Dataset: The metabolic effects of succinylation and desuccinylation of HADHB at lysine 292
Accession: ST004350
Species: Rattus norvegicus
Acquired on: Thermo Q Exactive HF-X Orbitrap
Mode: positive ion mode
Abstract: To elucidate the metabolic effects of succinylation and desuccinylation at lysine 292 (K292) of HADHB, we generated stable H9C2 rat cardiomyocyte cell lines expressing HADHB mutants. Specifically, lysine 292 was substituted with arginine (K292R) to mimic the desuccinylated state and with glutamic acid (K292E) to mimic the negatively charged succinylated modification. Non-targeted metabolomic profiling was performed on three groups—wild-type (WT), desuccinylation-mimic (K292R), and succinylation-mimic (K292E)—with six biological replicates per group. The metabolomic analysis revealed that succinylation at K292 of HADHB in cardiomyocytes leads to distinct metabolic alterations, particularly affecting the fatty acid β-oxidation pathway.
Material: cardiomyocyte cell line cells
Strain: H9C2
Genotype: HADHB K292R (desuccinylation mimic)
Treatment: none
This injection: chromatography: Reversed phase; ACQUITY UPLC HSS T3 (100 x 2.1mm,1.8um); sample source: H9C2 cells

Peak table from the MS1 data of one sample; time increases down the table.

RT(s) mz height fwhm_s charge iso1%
355 273.0908 2.3e6 4 - -
355 731.5456 1.1e6 7 - -
355 274.0936 1.0e6 3 - -
355 498.2821 9.6e5 17 - -
356 255.1598 6.6e6 3 - -
356 237.1846 3.5e6 9 - -
356 524.2974 1.5e6 14 - -
356 722.5074 1.4e6 12 - -
356 96.9224 1.2e6 20 - -
356 201.1638 1.2e6 5 - -
356 277.1782 1.2e6 4 - -
356 726.5479 1.1e6 8 - -
356 774.5376 9.5e5 10 - -
356 173.0785 8.0e5 16 - -
357 366.2858 6.4e6 5 - -
357 97.0654 6.1e6 4 - -
357 109.0653 5.8e6 4 - -
357 155.1430 4.4e6 10 - -
357 274.2247 4.2e6 3 - -
357 329.2313 1.5e6 7 - -
358 508.2687 2.1e6 6 - -
358 267.6661 2.0e6 6 - -
358 117.0703 1.8e6 7 - -
358 217.1060 1.3e6 29 - -
358 431.3878 1.2e6 5 - -
358 205.0863 8.5e6 5 - -
358 789.6115 8.1e6 4 1 59
358 245.1535 7.1e6 5 - -
358 247.1329 7.1e6 5 - -
358 91.7387 6.4e6 4 - -
358 94.3224 5.8e6 6 - -
358 89.8199 5.8e6 6 - -
358 91.0547 5.7e6 7 - -
358 347.1463 5.7e6 5 - -
358 247.1687 5.1e6 5 - -
358 91.8502 5.1e6 3 - -
358 89.8233 5.1e6 5 - -
358 217.1887 4.9e6 5 - -
358 115.0543 4.2e6 5 - -
358 413.3208 3.9e6 7 1 40
358 340.2718 3.9e6 6 - -
358 94.3263 3.8e6 5 - -
358 233.1541 3.7e6 7 - -
358 206.4019 3.6e6 3 - -
358 243.2053 3.6e6 5 - -
358 432.2933 3.6e6 6 2 59
358 261.1847 3.5e6 5 - -
358 881.5484 3.5e6 4 - -
358 91.9580 3.5e6 4 - -
358 410.3110 3.5e6 4 - -
358 163.1420 3.4e6 5 - -
358 259.2359 3.4e6 4 - -
358 313.2153 3.4e6 5 - -
358 248.1748 3.3e6 5 - -
358 436.3060 3.2e6 5 - -
358 357.2757 3.1e6 5 - -
358 93.6266 3.1e6 3 - -
358 363.1199 2.9e6 5 - -
358 259.1691 2.9e6 6 - -
358 206.6535 2.9e6 3 - -
358 203.1733 2.6e6 4 - -
358 821.6109 2.5e6 5 - -
358 206.4139 2.4e6 4 - -
358 128.0622 2.4e6 3 - -
358 923.6116 2.3e6 4 - -
358 107.5841 2.3e6 6 - -
358 93.7384 2.3e6 4 - -
358 486.3744 2.2e6 7 - -
358 89.5686 2.1e6 7 - -
358 94.5737 2.1e6 6 - -
358 356.2658 2.0e6 5 - -
358 90.0712 2.0e6 6 - -
358 90.0743 2.0e6 5 - -
358 186.9957 2.0e6 26 - -
358 107.5880 1.9e6 7 - -
358 133.1014 1.7e6 10 - -
358 161.1323 1.7e6 11 - -
358 260.1749 1.6e6 5 - -
358 199.1478 1.5e6 5 - -
358 131.0857 1.5e6 7 - -
358 114.0553 1.1e6 33 - -
359 435.3009 4.9e6 6 - -
359 551.2915 4.8e6 7 1 47
359 429.1892 4.7e6 15 - -
359 216.1822 3.9e6 5 - -
359 323.2667 3.7e6 5 - -
359 429.3415 3.6e6 5 - -
359 355.2635 3.5e6 5 - -
359 510.2673 2.8e6 7 - -
359 225.1486 2.6e6 7 - -
359 273.1853 2.4e6 5 - -
359 473.3536 2.0e6 6 - -
359 274.1905 1.7e6 3 - -
359 227.1429 1.6e6 5 - -
359 207.1380 1.4e6 7 - -
359 211.1478 1.2e6 4 - -
359 245.2667 1.1e6 17 - -
361 267.1625 4.2e6 6 - -
361 249.1489 3.0e6 7 - -
361 246.6500 2.8e6 6 - -
361 224.0201 2.8e6 4 - -
361 400.1966 2.7e6 8 - -
361 159.1169 2.2e6 10 - -
361 356.2077 2.1e6 11 - -
361 304.2852 1.8e6 7 - -
361 458.3780 1.5e6 6 - -
361 291.1965 1.4e6 3 - -
361 191.1062 1.1e6 11 - -
361 197.1537 8.7e5 7 - -
362 511.2974 7.1e6 9 - -
362 280.2636 3.8e6 8 - -
362 553.2905 2.3e6 7 - -
362 146.0812 1.6e6 27 - -
362 230.2483 1.6e6 12 - -
362 223.1697 1.5e6 17 - -
362 430.1959 1.3e6 11 - -
362 181.1222 1.2e6 11 - -
362 167.1066 9.9e5 17 - -
362 536.1648 9.5e5 17 - -
362 233.1178 8.8e6 4 - -
362 298.2733 3.4e6 8 - -
362 177.1273 1.9e6 6 - -
362 140.0684 1.7e6 11 - -
362 88.0399 1.6e6 24 - -
362 90.5264 1.3e6 12 - -
362 195.0650 1.2e6 18 - -
362 135.1169 1.1e6 13 - -
362 111.0158 1.1e6 10 - -
363 104.9928 4.3e6 112 - -
363 115.0868 2.5e6 103 - -
363 250.1783 2.1e6 11 - -
363 198.0169 8.3e5 5 - -
363 703.6322 7.6e5 6 - -
364 328.1761 2.3e6 32 - -
364 237.1488 1.0e6 6 - -
364 89.0240 8.8e5 15 - -
364 151.1119 1.6e6 25 - -
364 81.0704 1.5e6 21 - -
364 284.9723 9.9e5 19 - -
364 226.1801 8.7e5 10 - -
364 120.0809 8.5e5 5 - -
364 114.0168 8.5e5 11 - -
364 155.1068 6.9e5 5 - -
364 165.0510 6.5e5 8 - -
365 322.2588 2.4e6 3 - -
365 98.5126 1.7e6 20 - -
365 379.0277 1.5e6 8 - -
365 327.2150 1.5e6 18 - -
366 286.2746 1.5e6 10 - -
366 136.1123 9.8e5 17 - -
367 84.0812 6.7e6 43 - -
367 447.1996 3.6e6 6 - -
367 209.0803 1.8e6 5 - -
367 130.0864 1.4e6 31 - -
367 95.0444 1.1e6 10 - -
367 93.1408 1.1e6 22 - -
367 184.1695 7.8e5 5 - -
367 148.0606 7.3e5 4 - -
367 110.0249 6.8e5 7 - -
367 279.2317 6.5e5 5 - -
367 244.1901 6.2e5 5 - -
368 366.2855 4.0e6 5 - -
368 344.2624 3.4e6 47 - -
368 369.3522 3.4e6 34 - -
368 766.5712 3.0e6 8 - -
368 313.2362 1.4e6 37 - -
368 268.2629 1.2e6 7 - -
368 349.2577 8.8e5 5 - -
368 251.2010 7.4e5 5 - -
368 217.1214 3.0e6 4 - -
368 242.2115 1.8e6 6 - -
368 774.5955 1.4e6 5 - -
368 169.1223 1.0e6 8 - -
368 94.5464 9.3e5 8 - -
368 427.1771 8.6e5 5 - -
369 192.1382 1.8e6 6 - -
369 301.0830 1.1e6 4 - -
369 200.2371 9.8e5 8 - -
369 400.7652 9.5e5 14 - -
369 153.0407 8.8e5 9 - -
369 251.1643 8.3e5 11 - -
369 572.2995 7.8e5 8 - -
369 98.0607 7.1e5 7 - -
370 767.5744 1.8e6 8 - -
370 302.2699 1.4e6 7 - -
370 196.0170 7.4e5 10 - -
371 105.0703 6.5e6 7 - -
371 254.2113 1.4e6 5 - -
371 402.2429 1.3e6 4 - -
371 611.1828 9.5e5 9 - -
371 779.5836 8.0e5 6 - -
371 241.1044 7.1e5 9 - -
371 453.1878 4.1e6 5 - -
371 279.1228 3.2e6 5 - -
371 315.1432 2.4e6 6 - -
371 476.2639 2.4e6 5 - -
371 146.0963 1.9e6 5 - -
371 413.1943 1.8e6 5 - -
371 764.5235 1.3e6 5 - -
371 151.0753 1.2e6 4 - -
371 115.0756 1.2e6 19 - -
371 143.1069 8.2e5 5 - -
371 97.0400 7.7e5 5 - -
372 346.3322 4.4e6 7 1 24
372 155.1068 7.5e5 10 - -
372 239.1641 5.8e5 5 - -
373 235.1696 8.3e6 6 1 16
373 253.1802 6.9e6 5 - -
373 270.2070 4.9e6 5 - -
373 286.3108 3.9e6 8 - -
373 372.2426 2.6e6 7 - -
373 341.3056 2.3e6 17 - -
373 275.1615 2.2e6 5 - -
373 432.2403 2.1e6 5 - -
373 460.2702 2.1e6 3 - -
373 217.1596 1.9e6 8 - -
373 249.1119 1.9e6 5 - -
373 774.5376 1.8e6 10 - -
373 125.0961 1.2e6 20 - -
373 151.0967 1.2e6 17 - -
373 601.3360 1.1e6 19 - -
373 137.0961 1.1e6 10 - -
373 548.3019 9.5e5 8 - -
373 171.1379 8.8e5 4 - -
373 291.1589 8.3e5 4 - -
373 219.1379 8.3e5 6 - -
373 311.2218 8.2e5 7 - -
373 339.2900 2.7e6 39 - -
373 120.9664 1.7e6 25 - -
373 113.0602 1.1e6 19 - -
373 83.0673 1.1e6 7 - -
373 345.2657 9.4e5 17 - -
373 281.1383 8.9e5 3 - -
373 480.3455 8.0e5 9 - -
373 115.0948 7.3e5 5 - -
373 293.2107 7.0e5 3 - -
373 149.0962 6.2e5 7 - -
374 526.3152 7.6e6 28 - -
374 95.0608 1.7e6 29 - -
374 405.3683 1.3e6 15 - -
374 136.9403 1.3e6 34 - -
374 583.3250 1.2e6 28 - -
374 676.5397 1.1e6 13 - -
375 717.5969 5.7e6 15 - -
375 834.5950 3.9e6 10 - -
376 258.2795 4.6e6 8 1 19
376 303.1744 2.7e6 5 - -
376 322.2583 1.4e6 3 - -
376 313.2736 1.1e6 18 - -
376 327.2154 9.5e5 6 - -
376 211.0867 8.8e5 4 - -
376 80.9484 8.4e5 7 - -
377 524.3015 6.2e6 31 - -
377 436.2274 4.9e6 5 1 29
377 231.1377 4.2e6 5 - -
377 171.0764 1.4e6 45 - -
377 779.5719 1.2e6 5 - -
377 267.1952 1.1e6 17 - -
377 331.0020 5.8e6 7 - -
377 249.1492 3.1e6 5 - -
377 362.3066 2.0e6 4 - -
377 498.2824 1.7e6 20 - -
377 235.1330 1.4e6 5 - -
377 440.3578 1.4e6 14 - -
377 679.5154 1.0e6 4 - -
377 818.5982 9.2e5 4 - -
377 284.2950 9.1e5 12 - -
377 836.5378 6.7e5 5 - -
378 147.0804 4.2e6 5 - -
378 825.6339 3.1e6 6 - -
378 313.3219 2.0e6 13 - -
378 252.9971 1.7e6 5 - -
378 548.2950 1.3e6 9 - -
378 371.1007 9.7e5 7 - -
378 163.1411 8.1e5 8 - -
379 251.0000 2.7e6 7 - -
379 295.2269 1.5e6 22 - -
379 508.3794 1.5e6 17 - -
379 126.0552 1.2e6 28 - -
379 255.1953 1.1e6 6 - -
379 512.3027 7.2e5 7 - -
380 242.2842 2.7e6 28 - -
380 146.0188 1.4e6 18 - -
380 387.2900 1.2e6 11 - -
380 529.3142 1.2e6 13 - -
380 122.0603 8.3e5 8 - -
380 352.1758 3.8e6 4 - -
380 279.1231 2.9e6 7 - -
380 146.0964 1.8e6 8 - -
380 790.5638 1.7e6 6 - -
380 343.7875 1.5e6 25 - -
380 219.1380 1.4e6 3 - -
380 494.4713 1.1e6 4 - -
380 410.3109 8.6e5 5 - -
380 78.3971 7.3e5 8 - -
381 448.2314 8.2e6 5 1 30
381 77.5396 3.9e6 5 - -
381 77.5424 2.6e6 5 - -
381 764.5236 1.9e6 10 - -
381 195.1379 1.4e6 8 - -
381 452.3135 1.0e6 20 - -
382 794.6126 5.1e6 11 1 63
382 214.2533 5.1e6 10 1 16
382 525.3041 2.2e6 31 - -
382 251.1473 2.0e6 4 - -
382 426.2598 1.9e6 4 - -
382 252.2686 1.4e6 4 - -
382 97.0400 9.2e5 7 - -
383 115.0544 4.3e6 5 - -
383 117.0704 3.9e6 7 - -
383 372.3129 3.5e6 4 - -
383 420.3413 2.4e6 6 - -
383 755.5377 1.9e6 7 - -
383 798.5944 1.9e6 7 - -
383 482.3628 1.7e6 22 - -
383 487.2972 1.5e6 27 - -
383 674.5136 1.4e6 19 - -
383 786.6885 1.2e6 12 - -
383 108.0449 1.2e6 32 - -
383 151.0759 1.1e6 5 - -
383 87.4010 1.0e6 7 - -
383 87.5098 9.6e5 5 - -
383 531.2745 8.0e6 4 1 40
383 846.4446 7.4e6 4 1 59
383 118.0653 6.4e6 7 - -
383 299.1494 6.3e6 5 - -
383 492.3079 3.1e6 7 - -
383 132.0811 2.9e6 7 - -
383 272.2945 2.3e6 7 - -
383 112.8959 1.7e6 33 - -
383 550.3890 1.6e6 27 - -
383 433.2088 1.4e6 6 - -
383 125.0000 1.3e6 13 - -
383 797.5899 1.3e6 16 - -
384 256.2993 2.9e6 25 - -
384 106.0655 1.7e6 10 - -
384 693.5631 1.4e6 10 - -
384 129.0545 1.4e6 6 - -
384 761.5030 1.3e6 13 - -
384 606.3216 1.1e6 23 - -
385 744.5565 7.6e6 45 - -
385 754.5334 4.1e6 43 - -
385 103.8003 3.1e6 6 - -
385 267.1595 2.2e6 5 - -
385 103.8047 2.1e6 6 - -
385 183.0805 1.9e6 9 - -
385 818.5982 1.9e6 10 - -
385 757.6265 1.5e6 31 - -
385 779.5836 1.5e6 5 - -
385 359.2584 1.5e6 7 - -
385 510.3540 1.3e6 20 - -
385 336.2821 1.3e6 37 - -
385 121.0285 1.1e6 22 - -
385 151.0616 9.1e5 25 - -
385 256.2266 7.1e6 6 - -
385 528.3086 3.7e6 26 - -
385 397.2009 3.5e6 6 - -
385 538.4444 3.0e6 28 - -
385 295.1184 2.9e6 5 - -
385 446.2539 1.5e6 4 - -
385 144.0807 1.5e6 5 - -
385 176.1066 1.5e6 4 - -
385 775.6148 1.3e6 7 - -
386 125.0960 4.0e6 7 - -
386 774.5377 3.9e6 40 - -
386 526.3785 2.1e6 22 - -
386 550.2643 1.8e6 5 - -
386 308.0908 1.3e6 28 - -
386 137.1324 1.3e6 31 - -
386 311.2578 1.2e6 12 - -
386 80.9484 9.7e5 10 - -
386 82.9531 8.0e5 5 - -
387 153.1276 7.8e6 5 - -
387 135.1171 7.2e6 5 - -
387 846.6551 5.4e6 18 - -
387 186.1849 4.8e6 5 - -
387 268.2277 3.3e6 6 - -
387 700.5617 2.8e6 7 - -
387 745.5936 2.7e6 14 - -
387 121.1014 2.7e6 7 - -
387 775.6032 2.1e6 6 - -
387 149.1324 1.7e6 7 - -
387 382.2953 1.7e6 6 - -
387 151.0328 1.7e6 4 - -
387 208.2067 1.3e6 4 - -
387 771.5727 1.3e6 4 - -
387 251.2012 1.1e6 9 - -
387 151.1478 1.1e6 9 - -
387 221.1542 9.5e5 4 - -
388 280.2488 8.3e6 5 - -
388 726.5390 6.9e6 44 - -
388 285.2038 4.1e6 5 - -
388 781.5611 3.2e6 7 - -
388 763.6056 2.8e6 7 - -
388 284.2948 2.5e6 11 - -
388 151.0968 2.3e6 7 - -
388 358.3683 1.9e6 13 - -
388 288.2531 1.9e6 6 - -
388 234.1619 1.5e6 4 - -
388 81.0704 1.4e6 9 - -
